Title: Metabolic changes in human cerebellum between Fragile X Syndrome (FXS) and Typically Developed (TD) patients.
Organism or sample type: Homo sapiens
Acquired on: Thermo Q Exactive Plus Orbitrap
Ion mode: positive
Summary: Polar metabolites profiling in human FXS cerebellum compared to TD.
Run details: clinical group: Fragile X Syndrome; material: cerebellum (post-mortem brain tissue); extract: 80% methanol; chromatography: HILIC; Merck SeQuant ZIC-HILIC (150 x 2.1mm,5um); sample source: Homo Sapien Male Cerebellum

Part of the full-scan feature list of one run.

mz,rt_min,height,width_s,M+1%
195.138,2.05,2.9e4,25,-
171.157,2.05,2.6e4,31,-
853.803,2.05,2.2e4,22,-
316.212,2.08,1.3e5,12,-
384.295,2.08,9.9e4,9,-
414.285,2.08,4.4e4,10,-
367.269,2.08,4.3e4,6,-
438.285,2.08,2.9e4,12,-
209.154,2.08,2.5e4,18,-
141.091,2.08,2.3e4,25,-
577.414,2.08,2.1e4,20,-
98.985,2.10,1.2e5,9,-
172.170,2.10,1.1e5,13,-
272.186,2.10,8.4e4,12,-
155.047,2.10,6.3e4,12,-
524.298,2.10,4.9e4,9,-
258.116,2.10,4.7e4,7,-
163.075,2.10,4.3e4,57,-
324.238,2.10,3.2e4,6,-
348.238,2.10,2.9e4,6,-
211.169,2.10,2.7e4,10,-
288.180,2.10,2.7e4,13,-
438.269,2.10,2.0e4,10,-
300.217,2.13,1.8e5,7,-
228.196,2.13,1.2e5,19,-
255.159,2.13,8.9e4,7,-
731.606,2.13,8.2e4,28,-
211.109,2.13,7.2e4,7,-
326.254,2.13,7.0e4,9,-
563.228,2.13,7.0e4,9,-
331.205,2.13,5.9e4,6,-
482.324,2.13,5.5e4,12,-
214.180,2.13,5.0e4,13,-
466.329,2.13,4.6e4,6,-
430.280,2.13,4.3e4,23,-
140.011,2.13,3.3e4,7,-
159.157,2.13,2.9e4,67,-
273.254,2.13,2.8e4,7,-
128.071,2.13,2.8e4,29,-
133.101,2.13,2.7e4,25,-
143.082,2.13,2.6e4,10,-
601.334,2.13,2.5e4,6,-
167.107,2.13,2.4e4,16,-
107.086,2.13,2.0e4,9,-
185.201,2.15,4.6e4,34,-
583.324,2.15,4.2e4,12,-
200.165,2.15,4.0e4,28,-
356.264,2.15,3.2e4,7,-
400.305,2.15,3.2e4,15,-
364.232,2.15,2.9e4,9,-
320.207,2.15,2.8e4,9,-
193.122,2.15,2.6e4,22,-
430.301,2.15,2.4e4,6,-
418.380,2.15,2.0e4,15,-
258.170,2.15,1.9e4,7,-
103.087,2.15,1.8e4,9,-
522.355,2.18,6.0e4,12,-
524.371,2.18,5.9e4,12,-
386.274,2.18,5.4e4,10,-
95.086,2.18,3.9e4,31,-
426.270,2.18,3.9e4,7,-
123.081,2.18,3.8e4,19,-
149.060,2.18,3.1e4,18,-
433.254,2.18,2.4e4,10,-
753.518,2.18,2.3e4,25,-
610.576,2.18,1.9e4,12,-
204.105,2.20,1.0e5,6,-
342.248,2.20,5.9e4,9,-
416.300,2.20,4.8e4,16,-
325.221,2.20,4.0e4,12,-
306.191,2.20,3.7e4,9,-
416.285,2.20,3.5e4,7,-
153.139,2.20,3.4e4,53,-
234.185,2.20,2.7e4,37,-
392.287,2.20,2.5e4,13,-
160.901,2.20,1.9e4,7,-
352.233,2.23,8.8e4,9,-
281.196,2.23,6.4e4,7,-
128.954,2.23,3.7e4,25,-
97.065,2.23,3.0e4,19,-
298.222,2.23,2.6e4,6,-
258.206,2.23,2.4e4,22,-
377.229,2.23,2.0e4,23,-
360.201,2.25,7.6e4,7,-
372.259,2.25,6.7e4,9,-
237.170,2.25,6.3e4,9,-
216.196,2.25,5.8e4,10,-
155.107,2.25,2.8e4,23,-
122.097,2.25,2.3e4,7,-
328.233,2.27,7.7e4,9,-
736.926,2.27,5.2e4,9,91
82.066,2.27,2.5e4,7,-
150.091,2.27,2.3e4,12,-
745.249,2.27,2.2e4,12,-
267.180,2.30,9.4e4,7,-
279.137,2.30,8.1e4,9,-
432.280,2.30,7.8e4,7,-
305.153,2.30,5.8e4,6,-
350.210,2.30,5.4e4,6,-
358.243,2.30,5.4e4,6,-
300.195,2.30,4.3e4,22,-
476.306,2.30,4.3e4,7,-
284.206,2.30,3.8e4,13,-
198.185,2.30,3.2e4,15,-
137.025,2.30,3.2e4,59,-
91.095,2.30,2.7e4,56,-
285.335,2.30,2.5e4,16,-
304.300,2.30,2.3e4,16,-
223.154,2.32,1.4e5,7,-
279.170,2.32,1.2e5,10,-
314.217,2.32,7.1e4,6,-
343.295,2.32,6.5e4,9,-
193.144,2.32,5.6e4,6,-
515.413,2.32,4.5e4,143,-
206.083,2.32,3.0e4,35,-
141.114,2.32,3.0e4,13,-
153.102,2.32,2.5e4,42,-
184.133,2.32,2.0e4,19,-
669.621,2.32,2.0e4,13,-
121.040,2.32,1.9e4,9,-
388.254,2.35,1.5e5,7,-
407.232,2.35,4.8e4,6,-
108.081,2.35,3.7e4,15,-
666.638,2.35,3.3e4,142,-
212.128,2.35,2.6e4,9,-
151.087,2.35,2.1e4,45,-
253.164,2.37,6.5e4,6,-
275.233,2.37,5.4e4,6,-
212.081,2.37,3.0e4,10,-
316.175,2.37,2.8e4,26,-
283.175,2.40,1.9e5,6,-
212.164,2.40,1.7e5,7,-
230.175,2.40,1.4e5,7,-
578.338,2.40,1.0e5,6,-
263.142,2.40,9.6e4,7,-
172.133,2.40,8.6e4,18,-
490.286,2.42,1.9e5,6,-
402.233,2.42,1.9e5,6,-
256.175,2.42,1.6e5,6,-
534.312,2.42,1.3e5,6,-
209.138,2.42,1.2e5,6,-
548.540,2.42,8.4e4,7,-
220.097,2.42,7.3e4,6,-
184.060,2.42,6.9e4,6,-
928.503,2.42,6.5e4,6,70
216.159,2.42,5.8e4,7,-
328.223,2.42,4.8e4,6,-
316.103,2.42,4.5e4,10,-
238.107,2.42,4.4e4,9,-
728.603,2.42,4.2e4,15,-
283.165,2.42,3.6e4,20,-
286.212,2.42,3.3e4,38,-
242.175,2.42,3.1e4,66,-
144.066,2.42,2.9e4,15,-
710.591,2.42,2.5e4,7,-
200.128,2.42,2.3e4,31,-
229.155,2.45,1.5e5,7,-
249.127,2.45,1.1e5,12,-
454.155,2.45,7.1e4,7,-
204.087,2.45,6.6e4,9,-
198.149,2.45,6.0e4,13,-
158.118,2.45,5.8e4,13,-
73.026,2.45,5.5e4,7,-
204.123,2.45,4.9e4,9,-
566.551,2.45,4.7e4,6,-
121.029,2.45,4.7e4,6,-
937.017,2.45,3.9e4,7,-
237.123,2.45,3.8e4,47,-
243.134,2.45,3.8e4,13,-
245.150,2.45,3.7e4,15,-
334.113,2.45,3.7e4,6,-
202.108,2.45,3.7e4,15,-
583.198,2.45,3.7e4,10,-
138.055,2.45,3.4e4,13,-
174.112,2.45,3.3e4,98,-
166.086,2.45,3.1e4,104,-
576.571,2.45,3.0e4,7,-
130.106,2.45,2.8e4,37,-
167.107,2.45,2.5e4,48,-
120.081,2.45,2.5e4,13,-
210.113,2.45,2.4e4,7,-
156.077,2.45,2.1e4,34,-
133.101,2.45,2.1e4,23,-
933.507,2.47,1.2e5,9,93
212.085,2.47,1.0e5,91,-
190.107,2.47,9.8e4,25,-
358.207,2.47,9.6e4,7,-
126.091,2.47,5.3e4,28,-
113.103,2.47,4.0e4,66,-
295.165,2.47,3.6e4,51,-
380.173,2.47,3.5e4,13,-
231.111,2.47,3.3e4,29,-
120.066,2.47,2.4e4,29,-
400.378,2.47,2.4e4,56,-
422.184,2.47,2.2e4,7,-
168.102,2.47,2.0e4,19,-
267.174,2.49,1.1e5,16,-
212.087,2.49,9.3e4,56,-
113.112,2.49,3.7e4,23,-
278.248,2.49,3.5e4,13,-
231.134,2.49,2.9e4,28,-
110.097,2.49,2.4e4,60,-
126.103,2.49,2.3e4,22,-
97.040,2.49,2.0e4,6,-
186.112,2.52,8.7e4,40,-
212.106,2.52,8.2e4,76,-
212.109,2.52,3.3e4,23,-
73.077,2.52,3.2e4,130,-
150.007,2.52,2.9e4,57,-
258.170,2.52,2.5e4,19,-
141.983,2.52,2.5e4,66,-
209.154,2.52,2.3e4,19,-
171.157,2.52,2.3e4,6,-
210.029,2.52,2.2e4,6,-
216.123,2.52,2.2e4,26,-
100.040,2.52,2.2e4,16,-
117.066,2.52,2.1e4,31,-
176.143,2.52,2.0e4,34,-
199.011,2.52,1.8e4,22,-
217.154,2.54,7.4e4,48,-
140.107,2.54,4.4e4,28,-
223.119,2.54,2.9e4,31,-
134.081,2.54,2.8e4,44,-
174.149,2.54,2.7e4,19,-
423.183,2.54,2.3e4,41,-
258.156,2.54,2.0e4,16,-
215.094,2.57,5.1e4,53,-
328.296,2.57,3.5e4,44,-
115.095,2.57,3.2e4,57,-
126.991,2.57,3.0e4,75,-
208.133,2.57,2.3e4,29,-
114.970,2.57,1.9e4,10,-
193.122,2.57,1.6e4,7,-
227.175,2.59,5.8e4,25,-
113.104,2.59,4.0e4,6,-
203.184,2.59,2.1e4,13,-
219.080,2.59,2.0e4,13,-
758.221,2.59,1.7e4,34,-
212.091,2.62,1.7e5,13,-
709.490,2.62,3.5e4,158,-
143.118,2.62,3.1e4,42,-
144.102,2.62,2.3e4,42,-
98.985,2.62,2.0e4,29,-
300.195,2.64,5.3e4,23,-
75.094,2.64,2.8e4,61,-
187.108,2.64,2.7e4,114,-
140.143,2.64,2.5e4,51,-
138.091,2.64,2.4e4,23,-
180.138,2.64,1.9e4,26,-
556.441,2.64,1.8e4,18,-
81.070,2.64,1.7e4,10,-
285.334,2.64,1.6e4,10,-
242.284,2.64,1.6e4,19,-
152.071,2.66,1.3e5,12,-
131.997,2.66,3.0e4,44,-
170.129,2.66,2.5e4,20,-
202.144,2.66,2.2e4,13,-
418.379,2.66,2.1e4,35,-
173.156,2.66,1.9e4,16,-
156.102,2.69,2.9e4,73,-
753.518,2.69,2.7e4,98,-
83.050,2.69,2.4e4,19,-
108.081,2.69,2.1e4,20,-
141.066,2.69,1.9e4,9,-
186.008,2.69,1.7e4,9,-
314.180,2.71,3.4e4,28,-
180.159,2.71,2.8e4,26,-
304.300,2.71,2.4e4,78,-
100.051,2.71,2.1e4,28,-
149.060,2.71,1.9e4,20,-
103.087,2.74,2.8e4,53,-
75.056,2.74,2.3e4,16,-
209.069,2.74,1.8e4,10,-
150.091,2.74,1.7e4,6,-
162.058,2.76,4.8e4,31,-
182.009,2.76,2.6e4,157,-
182.190,2.79,2.2e4,40,-
124.076,2.79,2.2e4,38,-
229.236,2.79,1.8e4,10,-
171.185,2.81,9.4e4,32,-
151.097,2.81,8.9e4,306,-
201.160,2.81,2.1e4,10,-
126.066,2.81,2.0e4,25,-
153.091,2.81,1.6e4,18,-
142.142,2.84,3.1e4,88,-
139.087,2.84,2.3e4,32,-
165.102,2.84,1.9e4,13,-
193.095,2.86,2.7e4,34,-
171.157,2.86,2.5e4,9,-
332.331,2.86,2.3e4,15,-
236.073,2.86,2.3e4,34,-
684.202,2.86,2.3e4,40,-
84.064,2.86,2.2e4,22,-
114.055,2.86,2.0e4,25,-
193.122,2.86,1.9e4,15,-
437.345,2.86,1.8e4,20,-
168.123,2.88,2.5e4,37,-
278.248,2.88,2.4e4,13,-
150.128,2.88,1.7e4,20,-
308.279,2.88,1.6e4,9,-
286.144,2.91,3.5e4,21,-
290.269,2.91,2.7e4,25,-
134.081,2.91,2.7e4,23,-
183.113,2.91,2.3e4,20,-
159.169,2.91,2.0e4,23,-
212.109,2.91,2.0e4,15,-
156.987,2.91,1.5e4,6,-
96.064,2.93,2.9e4,41,-
433.254,2.93,2.1e4,22,-
164.107,2.93,2.1e4,15,-
132.089,2.93,1.7e4,16,-
152.107,2.93,1.6e4,10,-
448.363,2.93,1.5e4,12,-
212.081,2.96,2.9e4,22,-
176.143,2.96,2.5e4,22,-
265.104,2.96,2.3e4,35,-
136.076,2.96,2.1e4,15,-
212.033,2.96,2.1e4,22,-
880.830,2.96,2.0e4,12,-
810.753,2.96,1.7e4,12,-
556.441,2.98,3.7e4,67,-
121.040,2.98,2.8e4,41,-
297.058,2.98,2.3e4,44,-
155.107,2.98,1.8e4,18,-
106.053,3.01,3.6e4,246,-
209.069,3.01,1.8e4,12,-
129.066,3.03,3.0e4,108,-
134.081,3.03,2.6e4,9,-
83.050,3.03,2.1e4,9,-
430.281,3.03,1.9e4,16,-
294.227,3.03,1.9e4,18,-
245.070,3.06,6.1e4,15,-
107.061,3.06,2.2e4,37,-
225.123,3.06,1.9e4,25,-
165.102,3.08,2.4e4,16,-
174.058,3.08,2.4e4,22,-
319.054,3.08,2.0e4,31,-
838.784,3.08,2.0e4,34,-
229.236,3.08,1.9e4,13,-
881.834,3.08,1.6e4,12,-
190.050,3.10,7.8e4,22,-
824.768,3.10,3.1e4,97,-
204.069,3.10,2.5e4,25,-
112.100,3.10,2.0e4,19,-
697.652,3.10,1.9e4,15,-
181.122,3.10,1.7e4,9,-
126.103,3.13,2.7e4,20,-
908.862,3.13,2.6e4,26,-
240.142,3.13,2.4e4,37,-
150.091,3.13,2.3e4,22,-
155.047,3.13,2.0e4,38,-
211.200,3.13,1.9e4,40,-
87.056,3.13,1.9e4,10,-
118.069,3.13,1.8e4,28,-
123.061,3.15,5.3e4,12,-
113.112,3.15,3.3e4,34,-
287.100,3.15,2.2e4,9,-
256.175,3.15,2.1e4,19,-
222.149,3.15,1.8e4,10,-
79.022,3.18,1.3e5,13,-
206.083,3.18,3.0e4,28,-
512.415,3.18,2.9e4,94,-
173.165,3.18,2.6e4,26,-
235.119,3.18,2.4e4,13,-
218.175,3.18,2.1e4,13,-
138.091,3.18,2.0e4,10,-
119.061,3.20,3.9e4,10,-
134.081,3.20,2.9e4,16,-
137.025,3.20,2.4e4,60,-
310.176,3.23,1.3e5,35,23
124.053,3.23,1.2e5,10,-
192.069,3.23,9.9e4,26,-
130.050,3.23,5.4e4,35,-
150.058,3.23,3.7e4,32,-
300.202,3.23,2.5e4,29,-
84.064,3.23,2.4e4,25,-
382.041,3.23,2.4e4,13,-
286.212,3.23,2.1e4,35,-
401.247,3.23,2.1e4,29,-
377.228,3.23,2.0e4,32,-
144.066,3.25,6.1e4,32,-
267.134,3.25,3.5e4,53,-
136.039,3.25,3.2e4,9,-
154.050,3.25,3.1e4,9,-
852.799,3.25,2.9e4,108,-
417.314,3.25,2.5e4,18,-
104.037,3.25,2.2e4,41,-
201.123,3.25,2.1e4,13,-
133.101,3.25,2.1e4,22,-
200.165,3.25,2.0e4,13,-
154.098,3.25,2.0e4,25,-
198.185,3.25,1.9e4,25,-
158.992,3.25,1.9e4,19,-
153.102,3.25,1.7e4,13,-
84.045,3.28,3.2e4,70,-
193.122,3.28,2.4e4,37,-
75.056,3.28,2.3e4,22,-
223.119,3.28,2.1e4,45,-
167.093,3.28,2.1e4,12,-
168.123,3.28,2.0e4,12,-
